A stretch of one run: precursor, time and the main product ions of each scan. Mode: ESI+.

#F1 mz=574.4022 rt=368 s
strong (>30%): 539.4337 556.4705 557.3591
medium (5-30%): 139.1264 197.1785 211.1717 221.2220 269.2444 401.2207 455.3247 481.2164 497.3504 514.3784 538.8161

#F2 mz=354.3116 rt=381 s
strong (>30%): 116.0881 308.3578 336.2439 337.2986
medium (5-30%): 103.1414 175.1154 224.2062 266.2432 292.1965 294.1999 296.1890 309.1985 313.0138 319.0918

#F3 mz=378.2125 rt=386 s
strong (>30%): 97.0688 99.0797 113.0275 115.0660 141.1239 157.1042 248.0879 360.3398 361.1583
medium (5-30%): 101.1087 139.1281 142.1425 155.1493 262.2951

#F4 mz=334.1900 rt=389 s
strong (>30%): 101.0365 169.1766 171.0892 274.2157 316.2426 317.1756
medium (5-30%): 97.0733 99.1299 113.1129 115.1311 149.0817 157.1488 167.1212 299.1818

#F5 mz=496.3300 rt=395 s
strong (>30%): 184.0698 477.4030 478.3679
medium (5-30%): 104.1157 185.0654 186.0840
weak (<5%): 105.0967 476.4507 479.2703

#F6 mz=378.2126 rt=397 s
strong (>30%): 97.1213 115.1486 360.3320 361.1251
medium (5-30%): 101.1342 111.1314 113.0631 123.1142 141.1151 157.1088 248.2466 318.2616 320.2147 343.2209

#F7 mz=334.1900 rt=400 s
strong (>30%): 101.0986 112.9600 169.1514 215.1535 316.2179 317.1848
medium (5-30%): 97.0342 109.0432 115.1036 141.1108 171.1395 274.2380 280.2556 299.1452

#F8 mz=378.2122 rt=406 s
strong (>30%): 97.0940 99.1361 101.1046 111.0706 113.0977 115.1098 248.2290 360.2184 361.2512
medium (5-30%): 109.0896 123.1324 141.1012 157.1421 171.2036

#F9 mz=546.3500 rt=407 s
strong (>30%): 104.1069 184.0735 185.0772
medium (5-30%): 105.1101 186.0780 528.3349 546.3455
weak (<5%): 124.9997

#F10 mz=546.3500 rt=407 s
strong (>30%): 527.4282 528.4042
medium (5-30%): 184.0834 185.1033 529.4055
weak (<5%): 186.0772 526.4379

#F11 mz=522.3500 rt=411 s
strong (>30%): 184.0871 503.3863 504.3672
medium (5-30%): 185.0853 186.0873
weak (<5%): 502.5587 505.1140

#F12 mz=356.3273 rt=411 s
strong (>30%): 310.3503 338.2735 339.1733
medium (5-30%): 199.0531 226.2190 255.2408 256.2646 264.2705 296.3656 297.1960 311.2750 313.0408 320.3914 321.3072

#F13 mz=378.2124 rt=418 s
strong (>30%): 97.0837 99.0622 113.0910 114.9615 157.1671 360.2711 361.1524
medium (5-30%): 111.1429 123.1348 141.1097 171.1334 248.2293 318.2906 332.1958

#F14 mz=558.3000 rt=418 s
strong (>30%): 104.1069 499.2220
medium (5-30%): 502.2603
weak (<5%): 319.1940 443.1879 455.1877

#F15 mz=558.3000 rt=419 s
strong (>30%): 499.2353
medium (5-30%): 497.1870 502.3402 540.4259 541.4376
weak (<5%): 371.2365 372.3530 481.2605 500.2088 506.7428 507.3462 523.4379 539.4606 550.0798

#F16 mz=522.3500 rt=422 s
strong (>30%): 104.1069 184.0735 185.0770
medium (5-30%): 105.1101 186.0777 461.2034 504.3355 522.3463

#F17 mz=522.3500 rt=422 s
strong (>30%): 504.3392
medium (5-30%): 184.0192 185.0592 461.2241 503.4957
weak (<5%): 186.0588 502.3450 505.2534

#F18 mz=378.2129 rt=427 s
strong (>30%): 97.0833 99.0576 113.1106 115.1423 157.1046 248.1977 343.2365 360.3415 361.2555
medium (5-30%): 111.1277 123.1029 141.1336 195.2051 318.2364

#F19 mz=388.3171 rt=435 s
strong (>30%): 371.2118
medium (5-30%): 353.2291 370.3575
weak (<5%): 169.1305 269.3240 311.2482 325.2192 343.1808 352.2438

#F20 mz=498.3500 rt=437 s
strong (>30%): 184.0735 185.0771 186.0778
weak (<5%): 104.1070 480.3352 498.3477

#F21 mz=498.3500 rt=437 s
strong (>30%): 184.0780 185.0746 479.4043 480.3926
medium (5-30%): 186.0894 478.4519

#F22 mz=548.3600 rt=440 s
strong (>30%): 184.0855 529.4398 530.4055
medium (5-30%): 185.0749
weak (<5%): 186.0770 528.7200

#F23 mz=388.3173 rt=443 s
strong (>30%): 371.2118
medium (5-30%): 353.2668 370.3156
weak (<5%): 169.1688 269.2840 300.7407 325.1884 328.2918 330.2423 343.1452 347.1539 372.2356

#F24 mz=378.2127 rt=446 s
strong (>30%): 99.1315 115.1441 248.2359 360.3560 361.2383
medium (5-30%): 111.1443 131.0951 157.0811 195.1925 231.1403 300.7916 318.3547 332.2667 343.2293

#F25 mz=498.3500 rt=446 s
strong (>30%): 184.0871 480.3643
medium (5-30%): 185.0818 186.0798 479.3693 481.3322
weak (<5%): 478.3286

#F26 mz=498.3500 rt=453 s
strong (>30%): 104.1069 184.0735 185.0772
medium (5-30%): 105.1102 186.0779 480.3356 498.3461
weak (<5%): 315.2807 479.3321

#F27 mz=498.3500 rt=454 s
strong (>30%): 479.4231 480.3704
medium (5-30%): 104.1098 184.0766 185.0898
weak (<5%): 105.1327 186.0821 478.4701

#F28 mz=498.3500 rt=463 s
strong (>30%): 104.1069 184.0735 185.0771
medium (5-30%): 105.1101 186.0777 480.3351 498.3463
weak (<5%): 106.1108

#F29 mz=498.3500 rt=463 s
strong (>30%): 479.4158 480.3744
medium (5-30%): 104.1093 184.0758 185.1162 186.0730 478.5137
weak (<5%): 105.0954 481.1078

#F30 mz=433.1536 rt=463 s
strong (>30%): 335.1981 377.0776
medium (5-30%): 215.1341 223.1501 245.0180 271.1946 279.1143 321.0569 415.3784 416.2823
weak (<5%): 159.0901 378.1726

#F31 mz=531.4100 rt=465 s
strong (>30%): 104.1070 184.0736 185.0772 531.4057
medium (5-30%): 105.1103 186.0779 513.3954

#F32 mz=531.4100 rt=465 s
strong (>30%): 512.4666 513.4126
medium (5-30%): 184.0681 185.0622 531.4046
weak (<5%): 186.0737 511.4755 514.0891

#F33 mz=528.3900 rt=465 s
strong (>30%): 104.1069 184.0736 528.3937
medium (5-30%): 510.3832

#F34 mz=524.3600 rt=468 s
strong (>30%): 505.4120 506.4118
medium (5-30%): 184.0635 185.0991 186.1026 524.3663
weak (<5%): 504.5126

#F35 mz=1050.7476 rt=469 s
strong (>30%): 104.1069 184.0735 522.3561 529.3992
medium (5-30%): 504.3455 511.3886
weak (<5%): 124.9999 258.1105

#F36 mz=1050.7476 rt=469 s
strong (>30%): 522.3586 529.3573 625.4618 632.5089
medium (5-30%): 504.3618 511.4053 536.3583 543.4001
weak (<5%): 523.3030 530.1271 631.6722 991.6989

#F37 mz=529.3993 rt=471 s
strong (>30%): 104.1069 184.0736
medium (5-30%): 105.1101 185.0772 512.3929
weak (<5%): 258.1107 347.3382

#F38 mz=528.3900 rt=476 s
strong (>30%): 510.3821
medium (5-30%): 184.0177 511.4128
weak (<5%): 472.2064

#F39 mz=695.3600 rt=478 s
strong (>30%): 635.5151 686.7870
medium (5-30%): 379.1991 507.2813 523.5872 565.4193 601.5997 605.5430 621.4541 634.3156 637.4883 659.2092 660.3759 677.5364

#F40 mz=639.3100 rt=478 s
strong (>30%): 527.1868 583.2495
medium (5-30%): 393.0863 394.0900 395.0925 526.1840 582.2466 639.3121
weak (<5%): 337.0248 338.0276 339.0290 470.1214 471.1241 525.1805

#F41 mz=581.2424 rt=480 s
strong (>30%): 525.2700 526.1269

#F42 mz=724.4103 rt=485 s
strong (>30%): 594.4827 664.4263 666.4364 689.5814 705.6925 706.5182 707.5634
medium (5-30%): 517.3923 574.4308 603.3967 650.5254 663.2256 688.3829 716.3254

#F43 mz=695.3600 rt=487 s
strong (>30%): 565.2951 635.4198 637.4027 677.5711
medium (5-30%): 409.4209 451.3378 463.2992 491.3819 507.3747 577.4128 581.4287 621.5841 676.4163 678.5052

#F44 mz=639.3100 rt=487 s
strong (>30%): 527.1867 583.2495
medium (5-30%): 393.0868 394.0895 395.0921 526.1840 582.2464 639.3117
weak (<5%): 337.0241 338.0270 339.0292 470.1208 471.1249 525.1743

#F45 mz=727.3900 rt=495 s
strong (>30%): 613.2694 669.3322 727.3823
medium (5-30%): 123.0419 181.0836 195.1000 369.1828
weak (<5%): 193.0835 209.0788 237.1076 251.1248 295.1527 557.2064 624.4980

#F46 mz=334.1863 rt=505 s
strong (>30%): 316.2606 317.2622
medium (5-30%): 99.1247 101.0758 111.1190 113.1444 115.0510 125.1176 167.0846 169.0931 171.0199 204.2354 215.1835 299.2227

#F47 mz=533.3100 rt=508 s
strong (>30%): 473.2737 515.3132
medium (5-30%): 403.2921 445.3890 457.3069 459.2077 474.3789 475.2662 487.4513 489.4130 497.3860 498.3338 516.3336 524.7817

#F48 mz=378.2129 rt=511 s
strong (>30%): 319.2038
medium (5-30%): 97.0440 99.1261 111.1084 113.0374 115.0874 123.1390 141.0929 157.0085 248.2165 320.2606 342.3494 360.2141 361.2671

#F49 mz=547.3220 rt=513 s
strong (>30%): 529.4594
medium (5-30%): 415.1892 417.0883 433.3562 459.4278 487.3320 489.3563 511.4135 512.3884 528.6525 530.3523
weak (<5%): 361.1581 488.2710 501.4058

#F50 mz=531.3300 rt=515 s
strong (>30%): 104.1069 471.2845 472.2879
medium (5-30%): 105.0004 105.1098 123.0416 472.8785
weak (<5%): 184.0747 195.0998 197.0798 211.0931 237.1124 283.2617 443.3855

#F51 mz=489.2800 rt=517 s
strong (>30%): 471.3865 472.2678 480.9950
medium (5-30%): 341.1864 359.2432 401.1569 412.0150 415.2212 429.2875 431.1996 443.4291 453.3782 454.3269
weak (<5%): 303.3216

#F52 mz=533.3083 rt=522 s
strong (>30%): 515.3535 524.9019
medium (5-30%): 375.2625 403.2644 415.9229 445.3082 473.2997 474.0487 475.1540 487.4615 489.3982 497.4388 498.3037 516.3499

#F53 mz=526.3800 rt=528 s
strong (>30%): 184.0725 185.0494 508.3840
medium (5-30%): 186.0544 507.4071 509.3712
weak (<5%): 506.4554

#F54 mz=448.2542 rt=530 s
strong (>30%): 318.2396 430.3729 431.2218
medium (5-30%): 99.1119 113.0699 115.0899 141.0876 157.1064 169.1209 289.0981 290.1649 371.1689 413.2005 429.3968

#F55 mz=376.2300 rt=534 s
strong (>30%): 99.0584 157.0783 341.1998 359.2328
medium (5-30%): 97.0589 113.0703 115.1376 123.1642 141.1729 169.1761 171.1777 299.2939 316.2915 358.4176

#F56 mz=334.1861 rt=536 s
strong (>30%): 171.1148 316.2120 317.1916
medium (5-30%): 97.0528 101.0212 113.0983 115.1056 149.0923 155.1900 157.1141 167.0716 169.0496 215.2168 299.1120

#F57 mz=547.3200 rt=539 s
strong (>30%): 487.2925 488.3247 529.5150 530.3446
medium (5-30%): 417.2036 459.2853 489.2370 503.3184 511.4649 512.4371 528.7509 538.8087
weak (<5%): 415.3094 501.4385

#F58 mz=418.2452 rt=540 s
strong (>30%): 401.3043 402.3322
medium (5-30%): 123.1126 275.2439 293.3086 331.2955 359.3334 361.1984 363.1475 373.2971 375.2934 383.3561 384.3343 391.3674

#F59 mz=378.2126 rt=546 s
strong (>30%): 97.1041 113.1390 115.0789 248.0936 360.2854 361.2187
medium (5-30%): 101.1296 111.0656 123.1520 141.0780 157.1178 318.3563 342.4044 343.3368

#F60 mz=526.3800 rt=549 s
strong (>30%): 507.4272 508.3976
medium (5-30%): 184.0441 185.0578 186.0559
weak (<5%): 506.4340

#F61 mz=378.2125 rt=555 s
strong (>30%): 97.0689 99.0675 113.0022 115.0648 123.0142 157.1324 248.2048 360.2742 361.1218
medium (5-30%): 101.1040 141.0616 142.0717 318.1248 343.2906

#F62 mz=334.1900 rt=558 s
strong (>30%): 316.2818 317.2350
medium (5-30%): 101.0831 109.1236 113.1469 123.1583 141.1519 157.1416 167.0374 169.1660 171.1679 215.1537 274.2506 299.2693

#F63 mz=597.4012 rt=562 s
strong (>30%): 219.1678
medium (5-30%): 579.6587 580.3934
weak (<5%): 203.2515 524.2408 537.2806

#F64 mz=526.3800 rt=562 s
strong (>30%): 508.3842 509.3579
medium (5-30%): 184.0725 185.0638 465.2728 507.5369
weak (<5%): 186.0773 327.1813 466.2147 491.3380 506.3763 517.7664

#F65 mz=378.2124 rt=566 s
strong (>30%): 360.1026 361.1841 378.2105
medium (5-30%): 97.0875 98.9749 101.0731 111.0441 115.1104 123.0676 141.1230 157.1269 248.0549 318.2039 342.2098

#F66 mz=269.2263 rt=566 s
strong (>30%): 175.1736 189.1479 199.1849 213.1736 227.2219 251.2054
medium (5-30%): 93.1074 119.0794 123.1150 159.2084 173.1433 177.1731 187.1697 233.1937

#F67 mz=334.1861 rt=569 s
strong (>30%): 171.1850 316.2077 317.1736
medium (5-30%): 97.0852 99.0969 101.0739 111.1358 112.9852 115.0766 149.1407 169.2027 271.3112 274.1135 299.1985

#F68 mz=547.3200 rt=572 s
strong (>30%): 487.2975 529.4872 530.4149
medium (5-30%): 417.1788 459.2795 473.2496 485.4770 488.4189 489.2780 503.3738 511.4441 512.4538 528.5297 538.5247

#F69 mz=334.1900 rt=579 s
strong (>30%): 101.0581 157.1663 316.2308 317.1883
medium (5-30%): 111.1005 113.1300 123.1319 149.0514 167.0599 169.1785 171.1100 215.1676 274.1545 299.2510

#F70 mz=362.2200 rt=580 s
strong (>30%): 345.1657 362.2238
medium (5-30%): 97.0790 99.0308 111.1368 113.1043 115.1336 123.1086 157.0856 327.0763 344.3128
weak (<5%): 181.0643 215.1292 232.0801

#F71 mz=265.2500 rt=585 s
strong (>30%): 247.2542
medium (5-30%): 95.1329 109.1233 111.0816 123.1085 135.1171 137.1292 149.1096 151.1681 165.1712
weak (<5%): 97.1271 163.1950 177.1780 219.2569

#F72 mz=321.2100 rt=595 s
strong (>30%): 321.2099
weak (<5%): 95.0851 109.1011 121.1009 123.0804 137.0963 233.1517 261.1101 261.1470 303.1579 303.2318

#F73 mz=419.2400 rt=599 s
strong (>30%): 360.8390
weak (<5%): 335.8322 359.8287

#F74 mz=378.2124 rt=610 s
strong (>30%): 97.0918 98.9996 113.0755 115.1099 157.0244 360.2572 361.1615
medium (5-30%): 85.1172 101.0770 123.0858 141.1285 231.0779 248.2287 343.2173

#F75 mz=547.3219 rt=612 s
strong (>30%): 487.3846 528.7076 529.4947 530.3022
medium (5-30%): 417.3376 447.3904 459.3296 471.3483 473.2958 489.2746 501.4519 511.3259 512.3701 536.4727

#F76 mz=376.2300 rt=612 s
strong (>30%): 99.0785 157.0796 341.1854 359.1740
medium (5-30%): 97.0358 109.1107 113.1040 115.1224 123.0306 141.0642 169.1367 299.1441 316.1914 358.2067

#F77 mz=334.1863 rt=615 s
strong (>30%): 97.1252 316.2602 317.2133
medium (5-30%): 99.0368 101.0461 109.0889 113.0579 115.0351 141.1190 155.1989 157.1105 167.0827 169.1593 171.1276

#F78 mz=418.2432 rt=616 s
strong (>30%): 360.8393
weak (<5%): 123.0800 335.8304

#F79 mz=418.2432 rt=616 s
strong (>30%): 401.2677 402.2640
medium (5-30%): 275.1730 277.1963 305.2512 331.2218 345.2074 359.2830 360.9825 363.1953 373.1595 383.3554 384.2991 391.3533

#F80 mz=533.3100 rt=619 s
strong (>30%): 473.4531 515.4012 524.8908
medium (5-30%): 345.2524 403.2262 416.0053 421.1576 445.2506 475.1401 487.3705 497.3982 498.3133 514.6069 516.2869

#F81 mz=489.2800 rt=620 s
strong (>30%): 445.2687 446.2719
medium (5-30%): 133.0863 145.9971 176.9924 317.1099
weak (<5%): 197.0798 214.2251 221.1418 271.2819 283.1094 284.2963 308.0085 420.3091

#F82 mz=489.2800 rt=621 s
strong (>30%): 445.2141 446.2964 471.4142 472.3124 480.8154
medium (5-30%): 359.2167 389.2189 401.1515 427.3964 429.2488 431.1567 443.4099 454.3352 470.5531

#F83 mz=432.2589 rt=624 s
strong (>30%): 415.2787 416.3402
medium (5-30%): 275.2678 289.1261 313.2742 320.9725 322.9855 345.1972 373.2705 375.3023 387.2379 397.3673 398.3304 405.4238

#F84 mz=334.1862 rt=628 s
strong (>30%): 169.1093 171.1037 316.2538 317.1908
medium (5-30%): 109.0770 115.0768 141.0974 149.1461 156.8411 167.2124 215.2141 274.1943 299.2092 306.3510

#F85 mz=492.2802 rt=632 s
strong (>30%): 474.3639 475.2505
medium (5-30%): 111.0663 113.0144 123.1350 153.1309 157.1146 362.1790 432.2932 434.4674 447.3343 457.3018 473.4707 483.6715

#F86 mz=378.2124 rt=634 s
strong (>30%): 97.0626 99.0823 101.0067 113.1366 114.0501 115.0934 157.0416 248.1279 360.3130 361.2264
medium (5-30%): 111.1321 123.1458 141.1286 318.1787

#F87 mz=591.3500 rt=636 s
strong (>30%): 531.2370 573.3536 574.3472
medium (5-30%): 403.1950 405.3292 461.4182 503.1722 517.3428 529.4231 533.2666 547.3267 555.2542 556.3923 582.7498

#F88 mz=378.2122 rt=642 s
strong (>30%): 97.1296 99.1028 113.0580 115.1121 123.1409 141.1417 157.0269 248.1969 360.2915 361.1719
medium (5-30%): 155.1359 287.2511 318.3141 343.3843

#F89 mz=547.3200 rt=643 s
strong (>30%): 529.4130 530.3340
medium (5-30%): 403.3230 417.2990 459.3000 487.2848 488.5859 489.2445 501.3375 503.3167 511.3044 512.1949 528.4520 538.7297

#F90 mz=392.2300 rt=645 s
strong (>30%): 113.1266 149.0406 280.1773 374.2674 375.1543
medium (5-30%): 99.0450 115.1394 150.0823 157.0726 171.0655 279.3299 332.3045 357.2691 373.3706

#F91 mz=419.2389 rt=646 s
strong (>30%): 360.8391
weak (<5%): 109.1011 123.0801 123.1165 263.9007 335.8322 359.1860 361.3196 401.3390

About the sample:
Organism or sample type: Homo sapiens
MS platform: LTQ Velos ETD
This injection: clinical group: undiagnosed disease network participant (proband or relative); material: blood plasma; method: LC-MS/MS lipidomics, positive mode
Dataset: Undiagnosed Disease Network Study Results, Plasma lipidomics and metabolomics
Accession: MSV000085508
